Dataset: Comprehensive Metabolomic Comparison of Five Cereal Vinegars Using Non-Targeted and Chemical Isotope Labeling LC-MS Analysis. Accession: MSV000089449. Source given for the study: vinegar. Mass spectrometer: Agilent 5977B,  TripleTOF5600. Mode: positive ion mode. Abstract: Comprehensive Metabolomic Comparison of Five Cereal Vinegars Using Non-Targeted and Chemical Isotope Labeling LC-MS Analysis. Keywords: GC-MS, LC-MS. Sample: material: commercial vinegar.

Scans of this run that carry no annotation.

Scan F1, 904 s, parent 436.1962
  123.0415 = 60
  128.0592 = 38
  131.0841 = 41
  144.0597 = 38
  149.0204 = 46
  153.0691 = 86
  155.0693 = 45
  156.0579 = 72
  159.0791 = 35
  167.0667 = 46
  170.0650 = 96
  171.0810 = 60
  183.0661 = 100
  187.0776 = 109
  203.0753 = 111
  216.0757 = 50
  217.0858 = 132
  218.0915 = 127
  219.0997 = 288
  231.0986 = 266
  234.0777 = 49
  277.0833 = 100
  322.0823 = 57
  337.1075 = 40
  341.1221 = 88
  369.1350 = 188
  401.1534 = 1000
  436.1905 = 104

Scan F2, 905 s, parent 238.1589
  139.0543 = 21
  152.0625 = 31
  165.0663 = 20
  167.0735 = 85
  180.0714 = 21
  191.0723 = 30
  192.0826 = 50
  193.0892 = 111
  194.0940 = 97
  195.1012 = 78
  206.0956 = 182
  207.0963 = 36
  208.1127 = 59
  220.1126 = 27
  222.1249 = 1000
  223.1346 = 108

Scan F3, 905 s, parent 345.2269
  145.0271 = 295
  147.0766 = 124
  152.0649 = 185
  161.0546 = 338
  165.0728 = 412
  177.0582 = 281
  182.0737 = 147
  188.0456 = 168
  193.0686 = 370
  195.0998 = 143
  203.0715 = 117
  209.0547 = 197
  210.0713 = 197
  221.0552 = 324
  223.0722 = 224
  224.0843 = 163
  225.0932 = 430
  238.0573 = 305
  253.0814 = 929
  267.1058 = 134
  277.0722 = 114
  277.0934 = 114
  285.1118 = 1000
  295.0784 = 117
  309.1068 = 360
  327.1145 = 592
  327.1311 = 234
  328.0873 = 173

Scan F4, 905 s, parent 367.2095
  70.0629 = 9
  81.0343 = 10
  86.0971 = 15
  119.0476 = 18
  130.0639 = 19
  136.0781 = 13
  143.0719 = 13
  148.1010 = 20
  151.0771 = 53
  166.0849 = 18
  169.0733 = 21
  181.0510 = 29
  190.0997 = 37
  193.0766 = 30
  236.1181 = 8
  239.0427 = 34
  264.1014 = 145
  275.2019 = 27
  278.1188 = 73
  279.1339 = 73
  292.0247 = 9
  294.1210 = 56
  294.1479 = 251
  303.1426 = 28
  305.1511 = 28
  321.2138 = 29
  349.1907 = 30
  367.2113 = 1000

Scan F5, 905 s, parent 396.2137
  68.0534 = 14
  70.0658 = 121
  72.0825 = 14
  86.0991 = 71
  124.0425 = 152
  138.0554 = 180
  149.0187 = 104
  152.0354 = 189
  154.0855 = 63
  166.0886 = 88
  167.0718 = 66
  214.1230 = 174
  221.1243 = 101
  283.1127 = 29
  283.1269 = 29
  332.1331 = 93
  350.2040 = 96
  368.1886 = 65
  378.1665 = 66
  378.1858 = 66
  378.2173 = 99
  378.2269 = 166
  396.2100 = 1000

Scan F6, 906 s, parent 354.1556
  68.0505 = 57
  98.0562 = 204
  98.0631 = 102
  110.0975 = 36
  138.0907 = 566
  143.1183 = 123
  163.0079 = 176
  166.0885 = 621
  167.1177 = 817
  174.0885 = 45
  179.0825 = 46
  195.1131 = 144
  209.0944 = 149
  223.1049 = 437
  236.1137 = 53
  300.2294 = 238
  306.1096 = 120
  336.1485 = 252
  336.1873 = 315
  354.1549 = 1000

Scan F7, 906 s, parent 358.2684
  69.0718 = 96
  70.0672 = 157
  72.0813 = 25
  86.0966 = 839
  154.0733 = 215
  181.0881 = 39
  191.1470 = 40
  199.0821 = 82
  199.1792 = 1000
  209.1220 = 167
  224.0985 = 43
  226.0973 = 130
  227.1767 = 588
  234.0991 = 44
  244.1111 = 294
  252.0919 = 92
  287.1495 = 49
  298.0996 = 150
  312.1049 = 204
  340.1593 = 53
  341.0940 = 427

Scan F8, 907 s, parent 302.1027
  68.0511 = 43
  73.0805 = 45
  91.0561 = 266
  92.0578 = 50
  93.0741 = 34
  115.0556 = 735
  117.0696 = 1000
  145.0621 = 189
  146.1019 = 21
  164.0320 = 67
  173.0581 = 625
  244.1152 = 82
  284.0872 = 29

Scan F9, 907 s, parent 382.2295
  86.0974 = 505
  110.0734 = 1000
  138.0947 = 427
  140.1066 = 859
  140.1156 = 322
  153.0677 = 112
  157.0808 = 455
  166.0919 = 351
  194.0791 = 632
  218.0773 = 536
  229.0406 = 549
  244.1273 = 284
  256.1019 = 436
  331.1284 = 165
  336.1577 = 166
  336.2146 = 499

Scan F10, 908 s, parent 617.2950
  70.0684 = 61
  86.1000 = 61
  120.0737 = 87
  120.0869 = 73
  129.0685 = 196
  144.1043 = 278
  195.0751 = 56
  223.0719 = 178
  240.0955 = 318
  258.1419 = 43
  273.2169 = 274
  281.0825 = 111
  309.1194 = 140
  309.1423 = 70
  310.1090 = 70
  327.1238 = 192
  389.1599 = 105
  393.1890 = 79
  424.2498 = 109
  428.2065 = 137
  446.1994 = 168
  456.1908 = 283
  474.1903 = 231
  573.1315 = 95
  599.3187 = 146
  599.3529 = 130
  600.2422 = 65
  617.3038 = 1000

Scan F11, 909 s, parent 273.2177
  69.0717 = 205
  86.0971 = 1000
  160.1321 = 424
  172.1090 = 29
  199.1781 = 22
  200.1064 = 94
  256.1688 = 51

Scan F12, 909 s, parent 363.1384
  77.0405 = 411
  95.0471 = 548
  132.0827 = 431
  141.0651 = 557
  153.0284 = 580
  154.0689 = 466
  167.0726 = 485
  169.0742 = 853
  178.0752 = 751
  183.0857 = 381
  194.0721 = 653
  195.0806 = 524
  205.0723 = 537
  208.1012 = 406
  214.0466 = 549
  222.0539 = 419
  225.0597 = 281
  239.0776 = 580
  242.0831 = 584
  257.1078 = 451
  261.0341 = 303
  270.0835 = 616
  276.1146 = 312
  285.1030 = 475
  301.1062 = 651
  316.1223 = 1000
  335.1879 = 515
  345.1372 = 871

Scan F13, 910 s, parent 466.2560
  72.0824 = 62
  105.0703 = 25
  144.0963 = 44
  145.0988 = 15
  213.0938 = 35
  223.0855 = 54
  240.0813 = 19
  241.1621 = 197
  242.1528 = 132
  254.1013 = 77
  261.1584 = 20
  263.1338 = 78
  268.1226 = 79
  279.0725 = 40
  279.1763 = 40
  307.1660 = 64
  321.1101 = 22
  353.1729 = 91
  367.1630 = 116
  367.2036 = 93
  404.2495 = 24
  425.2111 = 25
  448.1742 = 77
  466.2578 = 1000

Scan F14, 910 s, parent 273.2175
  69.0715 = 201
  86.0975 = 1000
  160.1322 = 417
  199.1755 = 40
  200.1017 = 28
  256.1715 = 27
  273.2176 = 33

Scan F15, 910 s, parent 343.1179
  70.0659 = 679
  86.0984 = 188
  101.0307 = 272
  107.0464 = 140
  133.0636 = 935
  152.0515 = 1000
  168.0538 = 350
  168.0977 = 701
  194.0664 = 377
  235.0341 = 829
  237.0940 = 832
  241.0896 = 420
  289.1801 = 919
  297.1642 = 699
  308.1626 = 475
  315.1120 = 720

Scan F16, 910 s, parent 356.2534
  70.0667 = 620
  86.0940 = 103
  105.0322 = 62
  149.0619 = 98
  153.0408 = 50
  160.1286 = 318
  169.1331 = 1000
  182.1533 = 81
  197.1309 = 452
  197.1722 = 28
  238.1001 = 93
  268.0038 = 263
  310.1005 = 248
  338.1816 = 37

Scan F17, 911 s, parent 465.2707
  70.0669 = 262
  86.0984 = 79
  144.1017 = 600
  148.0763 = 59
  149.0214 = 44
  193.0631 = 34
  239.1367 = 37
  241.1518 = 1000
  254.0329 = 58
  263.1752 = 79
  319.1446 = 108
  419.2462 = 74
  429.2894 = 25
  447.1696 = 128
  447.2338 = 205
  447.2651 = 102

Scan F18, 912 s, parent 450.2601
  86.0984 = 86
  120.0762 = 41
  132.0796 = 160
  135.0513 = 86
  159.0788 = 117
  162.0985 = 142
  173.0818 = 98
  175.1236 = 74
  178.0859 = 1000
  179.0892 = 50
  181.0503 = 75
  190.0813 = 77
  219.0980 = 247
  233.0662 = 28
  238.0523 = 29
  258.1101 = 209
  279.1636 = 31
  279.1828 = 140
  291.1640 = 95
  291.1787 = 349
  319.1711 = 99
  368.1619 = 142
  432.1760 = 154
  450.2577 = 670

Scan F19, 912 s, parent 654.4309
  86.0959 = 261
  160.1310 = 372
  254.0554 = 59
  273.2182 = 1000
  273.2388 = 20
  320.1349 = 22
  322.2096 = 66
  352.1640 = 69
  378.1861 = 48
  382.1278 = 72
  384.1499 = 24
  428.1849 = 76
  494.1492 = 109
  608.2911 = 121
  636.2639 = 248

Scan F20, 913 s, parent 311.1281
  55.0619 = 199
  67.0560 = 94
  73.0518 = 49
  81.0662 = 69
  84.9624 = 460
  91.0552 = 73
  93.0647 = 74
  137.0616 = 270
  179.0732 = 51
  183.0038 = 52
  186.0924 = 52
  190.9970 = 53
  207.0315 = 414
  221.0815 = 57
  247.0990 = 181
  265.0962 = 188
  265.1169 = 1000
  266.0805 = 188
  275.2034 = 127
  281.1360 = 193
  283.1225 = 194
  283.1497 = 258

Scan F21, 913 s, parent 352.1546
  84.9620 = 316
  152.0403 = 27
  180.1002 = 88
  185.0725 = 60
  193.1053 = 46
  222.1151 = 49
  265.1016 = 134
  265.1243 = 860
  283.1254 = 304
  311.1265 = 1000
  329.1272 = 199

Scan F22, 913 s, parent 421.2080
  86.0977 = 32
  172.0773 = 49
  177.0507 = 23
  198.0627 = 85
  205.1089 = 58
  227.1800 = 43
  243.0894 = 775
  244.0919 = 112
  257.0990 = 74
  378.1537 = 1000
  379.1692 = 22
  403.1298 = 69

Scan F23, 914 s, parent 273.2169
  69.0723 = 161
  86.0979 = 1000
  160.1334 = 417
  256.1642 = 36

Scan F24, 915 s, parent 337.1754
  55.0596 = 96
  72.0828 = 562
  79.0559 = 34
  103.0553 = 46
  105.0705 = 66
  106.0355 = 40
  117.0593 = 63
  118.0666 = 56
  121.0650 = 28
  130.0677 = 44
  132.0790 = 59
  144.0774 = 78
  145.0641 = 31
  149.0775 = 63
  167.0993 = 50
  175.0751 = 51
  176.1131 = 51
  178.0835 = 241
  201.0585 = 73
  212.0107 = 132
  220.1315 = 1000
  222.1056 = 77
  227.0265 = 39
  227.0396 = 175
  248.1272 = 61
  249.0728 = 20
  249.1563 = 41

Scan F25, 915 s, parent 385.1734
  91.0586 = 16
  139.0384 = 36
  140.0698 = 26
  168.9762 = 50
  188.0665 = 56
  197.0658 = 23
  209.0712 = 32
  211.0535 = 36
  211.0680 = 24
  220.0806 = 73
  220.0974 = 33
  235.0573 = 34
  238.1066 = 428
  240.1308 = 34
  261.0697 = 71
  269.0943 = 36
  270.0327 = 36
  283.1401 = 37
  307.1081 = 38
  339.1282 = 20
  349.1638 = 15
  367.1680 = 32
  385.1766 = 1000

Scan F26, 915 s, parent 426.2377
  86.0965 = 666
  120.0770 = 674
  120.0874 = 637
  142.0787 = 244
  158.1129 = 86
  162.1093 = 261
  180.0585 = 275
  181.1300 = 276
  208.0908 = 394
  209.0967 = 297
  233.1597 = 783
  233.1739 = 313
  246.1194 = 322
  254.1386 = 109
  261.1563 = 331
  279.1320 = 685
  313.1211 = 363
  318.1230 = 366
  321.0862 = 490
  327.1140 = 124
  380.1205 = 1000
  382.1235 = 535

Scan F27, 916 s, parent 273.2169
  55.9387 = 78
  56.9666 = 79
  69.0698 = 337
  81.0731 = 24
  86.0943 = 1000
  91.0578 = 187
  131.0888 = 60
  137.1000 = 92
  160.1276 = 199
  160.1405 = 99
  201.0914 = 37

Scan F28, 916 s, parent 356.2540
  69.0731 = 36
  70.0674 = 723
  72.0843 = 103
  73.0514 = 49
  86.0990 = 95
  160.1322 = 229
  167.0445 = 28
  169.1333 = 1000
  183.1474 = 150
  197.1281 = 418
  212.1021 = 21
  227.1746 = 32
  237.0516 = 33
  259.1986 = 126
  263.0962 = 35
  297.1447 = 55
  310.1875 = 25
  320.1462 = 51
  338.1259 = 98
  338.1573 = 105
  338.1842 = 39
  356.2569 = 40

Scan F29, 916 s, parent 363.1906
  55.0584 = 92
  70.0671 = 48
  71.0481 = 32
  72.0840 = 1000
  79.0527 = 51
  91.0517 = 55
  93.0684 = 55
  99.0444 = 548
  120.0821 = 470
  150.0586 = 70
  152.1070 = 188
  153.0783 = 24
  166.0839 = 308
  170.1101 = 75
  170.1193 = 348
  180.0968 = 77
  184.0763 = 156
  187.0629 = 104
  198.1110 = 54
  198.1189 = 148
  202.0913 = 27
  215.0793 = 224
  228.1243 = 87
  231.0732 = 87
  249.1073 = 121
  251.0333 = 121
  318.1117 = 136

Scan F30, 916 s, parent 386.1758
  72.0826 = 69
  162.0521 = 412
  181.0787 = 326
  183.0546 = 984
  184.0783 = 110
  189.0534 = 334
  189.0738 = 222
  211.0523 = 470
  238.1025 = 749
  239.0395 = 375
  239.1081 = 1000
  241.0961 = 251
  256.0753 = 582
  296.1646 = 278
  340.1062 = 596
  340.1647 = 447
  368.1496 = 155
  368.1658 = 931

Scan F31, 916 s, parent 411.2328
  107.0485 = 55
  116.0716 = 11
  129.0784 = 48
  144.0866 = 26
  145.0649 = 38
  149.0343 = 26
  151.0682 = 39
  163.1053 = 54
  164.0734 = 55
  167.0737 = 14
  177.0478 = 28
  181.1338 = 43
  185.0724 = 29
  197.0622 = 60
  235.1358 = 82
  266.1564 = 52
  294.1196 = 18
  308.1800 = 75
  353.1830 = 200
  365.1595 = 142
  393.2312 = 63
  411.2327 = 1000

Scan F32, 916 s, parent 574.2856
  70.0670 = 233
  86.0948 = 86
  120.0847 = 153
  146.0900 = 169
  167.0636 = 240
  197.1266 = 196
  197.1425 = 65
  200.1010 = 132
  207.0964 = 134
  217.1364 = 137
  218.1232 = 137
  245.1273 = 364
  279.1482 = 155
  322.1783 = 250
  350.1677 = 1000
  457.1280 = 298
  556.1953 = 548
  556.2735 = 329
  574.2834 = 334

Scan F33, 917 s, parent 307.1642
  69.0700 = 40
  86.0949 = 50
  91.0627 = 31
  103.0522 = 213
  103.0585 = 55
  104.0593 = 44
  112.9936 = 34
  114.0862 = 23
  120.0798 = 1000
  121.0991 = 48
  133.0774 = 62
  147.0580 = 52
  149.0284 = 40
  161.0757 = 62
  166.0830 = 243
  227.0715 = 65
  234.1057 = 99
  307.1668 = 76

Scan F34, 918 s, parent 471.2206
  86.0935 = 31
  86.1025 = 23
  99.0411 = 25
  116.0673 = 14
  121.0276 = 37
  124.0725 = 38
  129.0696 = 29
  134.0633 = 10
  144.1010 = 71
  145.1082 = 41
  151.0682 = 31
  183.0648 = 11
  211.0665 = 195
  211.0794 = 49
  225.1202 = 13
  231.0721 = 26
  278.1505 = 14
  287.0972 = 114
  294.1498 = 29
  294.1825 = 14
  306.0859 = 66
  324.1536 = 144
  333.0831 = 46
  340.1361 = 16
  354.1729 = 32
  389.3049 = 66
  400.1952 = 67
  471.2179 = 1000

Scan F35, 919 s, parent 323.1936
  69.0742 = 116
  74.0221 = 90
  81.0337 = 31
  86.0974 = 129
  96.0445 = 477
  110.0731 = 146
  132.1015 = 40
  139.0893 = 82
  143.0821 = 83
  147.0793 = 337
  164.0710 = 89
  203.1097 = 50
  210.0773 = 50
  235.0752 = 373
  277.1928 = 145
  323.1902 = 1000

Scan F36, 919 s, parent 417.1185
  79.0571 = 94
  103.0585 = 80
  127.0590 = 89
  128.0671 = 120
  133.0252 = 122
  167.0683 = 239
  181.0364 = 71
  181.0479 = 71
  181.0536 = 160
  211.0746 = 115
  226.0603 = 298
  231.0624 = 120
  233.0801 = 81
  237.0559 = 122
  238.0772 = 163
  239.0745 = 122
  256.0709 = 296
  279.1033 = 88
  283.0914 = 133
  295.0674 = 182
  325.0720 = 238
  325.0933 = 1000
  338.0830 = 146
  353.0973 = 273
  381.0883 = 155
  382.2532 = 258
  399.0920 = 106
  399.1215 = 158

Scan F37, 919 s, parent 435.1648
  107.0573 = 150
  120.0839 = 140
  124.0484 = 85
  143.0484 = 81
  145.0611 = 184
  153.0564 = 84
  159.0866 = 129
  161.0571 = 194
  164.1054 = 87
  167.0718 = 700
  181.0492 = 1000
  189.0912 = 210
  195.0555 = 142
  201.0504 = 96
  206.0690 = 73
  218.0440 = 100
  233.0800 = 310
  235.1027 = 104
  251.0802 = 135
  264.0814 = 83
  299.1021 = 88
  323.0829 = 138
  325.1146 = 123
  343.0940 = 157
  389.1531 = 101
  417.1247 = 69
  417.1408 = 104
  417.1640 = 985

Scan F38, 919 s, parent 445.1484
  107.0542 = 146
  130.0648 = 101
  167.0705 = 694
  175.0714 = 128
  188.0428 = 121
  207.0253 = 228
  207.0832 = 76
  216.0452 = 104
  226.9789 = 80
  231.0611 = 1000
  265.0776 = 230
  298.0900 = 91
  300.0938 = 92
  301.1117 = 92
  309.0741 = 140
  313.0922 = 218
  313.1148 = 312
  324.9785 = 95
  341.0165 = 358
  355.0805 = 166
  367.1101 = 304
  367.1348 = 101
  385.1143 = 104
  385.1392 = 532
  399.1526 = 106
  427.1910 = 146
  427.2129 = 109
  445.1515 = 74

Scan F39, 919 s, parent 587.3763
  86.0961 = 317
  141.0602 = 95
  163.0774 = 154
  177.0637 = 160
  187.1419 = 738
  208.0836 = 174
  213.1186 = 117
  214.1355 = 235
  215.1279 = 295
  215.1408 = 913
  225.1243 = 181
  242.1326 = 62
  242.1562 = 1000
  243.1311 = 532
  260.1662 = 680
  263.1110 = 261
  307.0982 = 141
  309.1394 = 283
  328.2210 = 509
  343.1006 = 149
  345.2514 = 75
  373.2370 = 388
  428.1789 = 83
  456.2729 = 729
  456.2925 = 129
  456.3121 = 172
  457.2652 = 343
  569.1671 = 192

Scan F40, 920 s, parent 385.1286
  70.0677 = 240
  86.0948 = 213
  107.0507 = 178
  131.0540 = 394
  137.0596 = 336
  159.0779 = 217
  167.0721 = 1000
  169.1001 = 298
  189.0661 = 709
  210.0947 = 166
  213.0534 = 753
  218.0691 = 635
  223.0910 = 343
  226.1155 = 647
  231.0518 = 523
  235.0882 = 176
  249.0472 = 181
  293.0738 = 736
  303.1626 = 299
  309.0800 = 403
  313.1000 = 203
  320.0807 = 205
  321.0703 = 462
  325.1020 = 207
  335.0843 = 420
  339.1257 = 422
  339.1595 = 422
  353.0955 = 215

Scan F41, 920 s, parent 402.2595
  55.0566 = 246
  72.0810 = 958
  72.0866 = 164
  81.0337 = 149
  86.0952 = 205
  132.0959 = 254
  143.0805 = 265
  144.0987 = 561
  151.0526 = 544
  163.0522 = 212
  191.0896 = 306
  195.0970 = 232
  205.0679 = 317
  207.0777 = 239
  227.0686 = 1000
  230.0653 = 964
  231.1494 = 420
  243.1736 = 345
  281.0768 = 278
  291.0743 = 189
  323.0885 = 596
  351.0724 = 414
  353.0981 = 415
  369.0916 = 797
  371.1057 = 213
  372.1232 = 213
  384.1042 = 217
  384.1277 = 325

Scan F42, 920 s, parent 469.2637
  70.0667 = 182
  72.0823 = 31
  86.0977 = 202
  130.0689 = 31
  140.0722 = 54
  144.1019 = 1000
  185.0629 = 25
  207.0762 = 26
  241.1490 = 148
  241.1696 = 113
  257.1929 = 29
  281.0732 = 61
  287.1163 = 46
  291.1369 = 31
  308.1651 = 32
  326.2557 = 82
  337.1677 = 50
  341.0986 = 34
  409.2463 = 37
  423.1259 = 37
  433.2812 = 57
  451.1597 = 39

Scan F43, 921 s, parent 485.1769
  86.0988 = 61
  129.0697 = 10
  144.1087 = 21
  179.0771 = 82
  188.0767 = 12
  196.0809 = 25
  199.0753 = 37
  231.0764 = 53
  241.1488 = 27
  275.0825 = 189
  354.1810 = 33
  393.1137 = 52
  467.1843 = 28
  467.2039 = 114
  485.1763 = 1000

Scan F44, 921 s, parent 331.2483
  137.0581 = 178
  152.0612 = 382
  153.0668 = 553
  161.0574 = 291
  164.0618 = 187
  165.0678 = 1000
  169.0650 = 134
  181.0633 = 618
  182.0726 = 314
  184.0697 = 135
  186.0870 = 165
  193.0651 = 387
  194.0678 = 181
  195.0802 = 135
  209.0600 = 197
  210.0670 = 426
  211.0779 = 135
  213.0879 = 145
  221.0595 = 646
  222.0653 = 231
  225.0899 = 707
  238.0587 = 207
  241.0892 = 235
  253.0842 = 941
  254.0812 = 199
  269.0828 = 245
  285.1114 = 226
  313.1059 = 187

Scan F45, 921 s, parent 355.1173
  73.0486 = 789
  99.0432 = 247
  133.1029 = 287
  152.0568 = 919
  153.0678 = 231
  165.0704 = 399
  173.0539 = 327
  176.0764 = 330
  186.0359 = 508
  192.0565 = 603
  201.0464 = 660
  221.0573 = 462
  235.0715 = 1000
  237.0538 = 287
  239.1188 = 288
  247.0579 = 195
  249.0850 = 196
  250.9722 = 935
  252.0853 = 394
  263.0744 = 201
  266.9854 = 609
  277.0870 = 517
  281.1323 = 208
  309.1196 = 218
  309.1556 = 328
  322.0834 = 781
  323.0948 = 223
  337.1663 = 456

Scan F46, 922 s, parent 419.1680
  85.0264 = 86
  131.0824 = 142
  143.0455 = 148
  149.0233 = 677
  153.0567 = 460
  155.0700 = 116
  159.0832 = 313
  167.0692 = 400
  169.0698 = 121
  181.0444 = 1000
  184.0936 = 126
  187.0668 = 318
  205.0887 = 222
  215.0742 = 91
  219.0914 = 138
  219.1042 = 367
  226.1144 = 140
  228.1339 = 187
  240.0476 = 192
  247.0745 = 146
  265.1041 = 101
  271.1714 = 153
  310.0607 = 218
  341.1011 = 114
  355.0845 = 117
  365.1465 = 178
  401.1274 = 248
  401.1662 = 621

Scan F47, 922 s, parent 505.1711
  86.0961 = 55
  137.0583 = 70
  144.1008 = 64
  153.0527 = 125
  161.0607 = 76
  166.0865 = 77
  180.0796 = 96
  181.0514 = 343
  193.0448 = 74
  193.0885 = 99
  207.0696 = 111
  208.0710 = 498
  216.1009 = 53
  221.0810 = 159
  225.0567 = 54
  225.0759 = 116
  225.0863 = 54
  226.0903 = 63
  236.0711 = 220
  241.1148 = 55
  251.0902 = 602
  279.0835 = 1000
  373.1570 = 69
  459.1926 = 51
  487.1405 = 53
  487.2231 = 79
  487.2496 = 53
  505.1703 = 469

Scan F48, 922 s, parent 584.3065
  70.0671 = 102
  86.0941 = 62
  116.0691 = 76
  213.1212 = 1000
  217.1187 = 31
  229.1528 = 32
  231.1108 = 91
  252.0685 = 33
  310.0980 = 25
  316.1702 = 38
  356.1804 = 40
  361.1495 = 53
  372.1871 = 41
  441.2209 = 74
  441.2327 = 59
  469.2618 = 46
  566.2007 = 100
  566.2366 = 50
  584.3040 = 186

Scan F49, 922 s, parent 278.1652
  120.0854 = 19
  142.0668 = 16
  154.0733 = 16
  168.0747 = 17
  180.0659 = 18
  180.0819 = 65
  181.0806 = 56
  182.0874 = 42
  193.0815 = 18
  195.0896 = 74
  196.0994 = 71
  197.1067 = 19
  198.0887 = 19
  220.0752 = 20
  221.0928 = 52
  222.1139 = 26
  233.1015 = 34
  234.0956 = 20
  235.1262 = 27
  236.1138 = 20
  248.1059 = 14
  248.1240 = 35
  249.1250 = 14
  260.1343 = 28
  261.1475 = 32
  262.1373 = 121
  263.1450 = 36
  278.1626 = 1000

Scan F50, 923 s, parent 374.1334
  73.0493 = 250
  75.0443 = 337
  86.0979 = 181
  95.0532 = 190
  135.0954 = 113
  144.1018 = 234
  147.0846 = 679
  153.0546 = 241
  158.1234 = 184
  179.0815 = 261
  191.0709 = 202
  199.0920 = 137
  221.0551 = 290
  223.0698 = 145
  249.0950 = 230
  265.0868 = 238
  266.0539 = 397
  268.9865 = 240
  269.0055 = 319
  269.9931 = 1000
  284.0408 = 328
  310.1004 = 429
  328.0883 = 794
  339.1516 = 179
  356.1004 = 276
  356.1423 = 276
  356.2209 = 459
  374.1282 = 282

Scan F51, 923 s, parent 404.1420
  86.0947 = 108
  107.0542 = 272
  153.0747 = 108
  156.0803 = 219
  167.0659 = 1000
  168.0622 = 246
  168.0763 = 492
  177.0571 = 155
  191.0782 = 121
  202.0687 = 373
  204.0712 = 167
  210.0731 = 254
  221.0515 = 174
  236.0780 = 179
  239.1060 = 181
  285.2074 = 197
  297.1210 = 151
  309.1543 = 257
  310.0756 = 206
  322.0820 = 157
  324.0958 = 236
  336.0826 = 161
  338.1180 = 215
  356.1102 = 633
  356.1285 = 330
  359.1060 = 221
  368.1114 = 336
  374.1363 = 452
